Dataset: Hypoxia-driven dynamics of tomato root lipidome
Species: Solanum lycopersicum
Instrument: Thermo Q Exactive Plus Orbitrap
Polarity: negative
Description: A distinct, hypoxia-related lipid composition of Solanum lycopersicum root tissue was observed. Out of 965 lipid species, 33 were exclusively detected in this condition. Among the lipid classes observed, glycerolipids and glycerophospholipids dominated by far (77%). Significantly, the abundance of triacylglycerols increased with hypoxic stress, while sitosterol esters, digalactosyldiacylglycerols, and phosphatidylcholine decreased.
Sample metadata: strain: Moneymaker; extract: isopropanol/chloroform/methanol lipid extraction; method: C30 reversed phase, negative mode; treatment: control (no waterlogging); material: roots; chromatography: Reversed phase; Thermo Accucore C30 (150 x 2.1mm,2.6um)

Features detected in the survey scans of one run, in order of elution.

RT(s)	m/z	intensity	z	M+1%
1365	112.9976	9.1e4	-	-
1365	160.9344	7.5e4	-	-
1365	158.9808	5.9e4	-	-
1367	916.7098	2.5e5	1	50
1367	112.9802	2.3e5	-	-
1367	765.6251	1.7e5	1	48
1367	811.6306	9.3e4	-	-
1367	157.8999	8.2e4	-	-
1367	115.8783	7.5e4	-	-
1367	135.8935	6.8e4	-	-
1368	136.8904	1.4e5	-	-
1368	483.2110	5.5e4	-	-
1370	700.6021	1.8e5	1	48
1370	127.0387	1.4e5	-	-
1370	727.6208	1.4e5	1	50
1370	101.9227	1.1e5	-	-
1370	810.5559	1.0e5	1	69
1370	822.6139	8.7e4	1	50
1370	116.9311	5.2e4	-	-
1371	383.2592	4.5e5	1	29
1371	437.2057	3.0e5	1	27
1371	664.6227	1.9e5	1	38
1371	115.9599	8.3e4	-	-
1371	483.1957	7.1e4	-	-
1371	116.9680	4.9e4	-	-
1373	113.0229	2.9e5	-	-
1373	159.0390	7.3e4	-	-
1373	416.2274	5.6e4	-	-
1375	869.6515	9.2e4	1	59
1375	144.9586	6.5e4	-	-
1376	146.9222	2.8e5	-	-
1376	881.6514	2.6e5	1	65
1376	127.0387	1.2e5	-	-
1376	101.9400	7.3e4	-	-
1376	158.9675	7.1e4	-	-
1376	160.9900	6.6e4	-	-
1378	728.6421	1.1e5	-	-
1378	115.9235	7.9e4	-	-
1378	796.6288	7.9e4	-	-
1378	113.0594	6.9e4	-	-
1378	842.6185	6.6e4	-	-
1379	100.9245	3.5e5	-	-
1379	117.9177	3.4e5	-	-
1379	130.9277	2.0e5	-	-
1379	102.9305	1.2e5	-	-
1379	228.9053	1.1e5	-	-
1379	128.9273	1.0e5	-	-
1379	204.8819	8.4e4	-	-
1379	115.9149	7.8e4	-	-
1379	334.8549	7.0e4	-	-
1379	340.8595	6.5e4	-	-
1381	258.9007	3.6e5	-	-
1381	224.8798	2.0e5	-	-
1381	160.8916	1.8e5	-	-
1381	261.9141	1.7e5	-	-
1381	200.8582	1.6e5	-	-
1381	184.8889	1.2e5	-	-
1381	336.8557	1.1e5	-	-
1381	180.9724	1.1e5	-	-
1381	251.8852	9.1e4	-	-
1381	186.8872	8.5e4	-	-
1381	158.9813	8.1e4	-	-
1381	330.8571	7.3e4	-	-
1381	100.9446	6.6e4	-	-
1381	199.8504	6.2e4	-	-
1381	124.9900	6.1e4	-	-
1381	333.8561	5.6e4	-	-
1381	173.8680	5.4e4	-	-
1381	241.8563	5.1e4	-	-
1381	116.9235	5.0e4	-	-
1381	284.8670	5.0e4	-	-
1383	118.9228	3.8e5	-	-
1383	159.8928	1.7e5	-	-
1383	182.9878	1.5e5	-	-
1383	188.8870	1.3e5	-	-
1383	332.8265	9.7e4	-	-
1383	884.6381	9.6e4	1	63
1383	210.9159	9.1e4	-	-
1383	158.8921	8.9e4	-	-
1383	183.8970	8.1e4	-	-
1383	260.9162	7.7e4	-	-
1383	197.9624	5.1e4	-	-
1383	329.9016	4.9e4	-	-
1384	808.6284	1.7e5	1	53
1384	854.6181	8.5e4	1	44
1386	800.6175	2.0e5	1	52
1386	740.6412	1.5e5	1	55
1386	248.9603	1.5e5	-	-
1386	228.9937	7.6e4	-	-
1386	165.0399	5.3e4	-	-
1386	101.6327	5.1e4	-	-
1388	239.0594	8.9e4	-	-
1389	112.9444	1.7e5	-	-
1389	101.6335	9.2e4	-	-
1391	112.9805	2.1e5	-	-
1392	981.7159	7.1e4	1	68
1394	231.9313	3.4e5	-	-
1395	158.8919	8.3e4	-	-
1397	112.9974	1.0e5	-	-
1397	112.9895	9.7e4	-	-
1397	989.7301	5.5e4	-	-
1399	127.0387	1.4e5	-	-
1399	158.9675	6.9e4	-	-
1400	895.6671	1.3e5	1	50
1400	826.6324	1.2e5	1	49
1400	900.7148	8.7e4	1	55
1400	115.9148	5.8e4	-	-
1400	126.0184	5.4e4	-	-
1402	415.2239	1.8e5	-	-
1402	353.2123	1.2e5	-	-
1402	341.2398	6.2e4	-	-
1403	407.1687	1.1e5	-	-
1403	117.9237	1.1e5	-	-
1403	148.9379	1.1e5	-	-
1403	112.9975	1.0e5	-	-
1403	158.8920	8.7e4	-	-
1403	115.8793	7.4e4	-	-
1403	160.9344	7.2e4	-	-
1403	115.9235	7.0e4	-	-
1403	158.9101	6.5e4	-	-
1403	100.9447	6.4e4	-	-
1403	333.8560	6.2e4	-	-
1403	330.8570	6.2e4	-	-
1403	712.6464	5.8e4	-	-
1403	234.9291	5.6e4	-	-
1405	101.9323	3.6e5	-	-
1405	134.8934	3.4e5	-	-
1405	258.9007	3.2e5	-	-
1405	216.8791	3.1e5	-	-
1405	694.6354	2.8e5	1	44
1405	112.9458	2.0e5	-	-
1405	341.8572	1.7e5	-	-
1405	643.1786	1.6e5	1	57
1405	200.8581	1.4e5	-	-
1405	210.9159	8.5e4	-	-
1405	158.9814	7.2e4	-	-
1405	762.6235	7.2e4	-	-
1405	202.9390	7.0e4	-	-
1405	157.8999	6.4e4	-	-
1405	251.8852	6.1e4	-	-
1405	212.8490	6.0e4	-	-
1405	335.8562	5.7e4	-	-
1405	209.8493	5.7e4	-	-
1405	230.9312	5.4e4	-	-
1405	329.9017	5.0e4	-	-
1405	116.8863	4.9e4	-	-
1405	116.9314	4.9e4	-	-
1407	100.9245	3.2e5	-	-
1407	138.0184	3.0e5	-	-
1407	221.8783	2.0e5	-	-
1407	112.9807	1.9e5	-	-
1407	213.9101	1.7e5	-	-
1407	160.9173	1.6e5	-	-
1407	136.8904	1.3e5	-	-
1407	187.8880	1.3e5	-	-
1407	336.8557	1.0e5	-	-
1407	930.7252	9.9e4	1	65
1407	233.9302	7.2e4	-	-
1407	115.9241	7.1e4	-	-
1407	160.9900	7.0e4	-	-
1407	334.8549	6.9e4	-	-
1407	115.9155	6.3e4	-	-
1407	259.9007	5.9e4	-	-
1407	194.8825	5.6e4	-	-
1407	294.9503	5.4e4	-	-
1407	319.8725	5.2e4	-	-
1408	792.6337	1.8e5	1	33
1408	271.0161	4.9e4	-	-
1410	724.6462	3.7e5	1	48
1410	838.6305	2.5e5	1	53
1415	112.9976	8.3e4	-	-
1416	127.0387	1.1e5	-	-
1416	158.9770	6.6e4	-	-
1419	899.7022	8.7e4	1	31
1419	952.7371	8.3e4	1	64
1419	883.6668	2.2e5	1	66
1420	898.6988	1.4e5	-	-
1424	975.5625	1.3e5	1	67
1424	974.5633	7.3e4	-	-
1424	894.6209	6.7e4	1	65
1426	127.0387	1.1e5	-	-
1427	112.9449	1.8e5	-	-
1429	383.2592	4.2e5	1	30
1429	780.6336	2.8e5	1	48
1429	147.9201	2.4e5	-	-
1429	415.2239	1.8e5	-	-
1431	551.1987	3.8e5	1	27
1431	597.1886	3.3e5	1	34
1431	643.1786	1.6e5	1	46
1431	407.1687	1.1e5	-	-
1431	158.8919	7.2e4	-	-
1431	173.9253	7.1e4	-	-
1431	483.1955	5.6e4	-	-
1431	115.9236	5.0e4	-	-
1432	189.9203	2.2e5	-	-
1432	912.6703	9.7e4	1	60
1432	112.9976	9.4e4	-	-
1432	115.9596	6.6e4	-	-
1432	159.0396	5.9e4	-	-
1432	157.8999	5.9e4	-	-
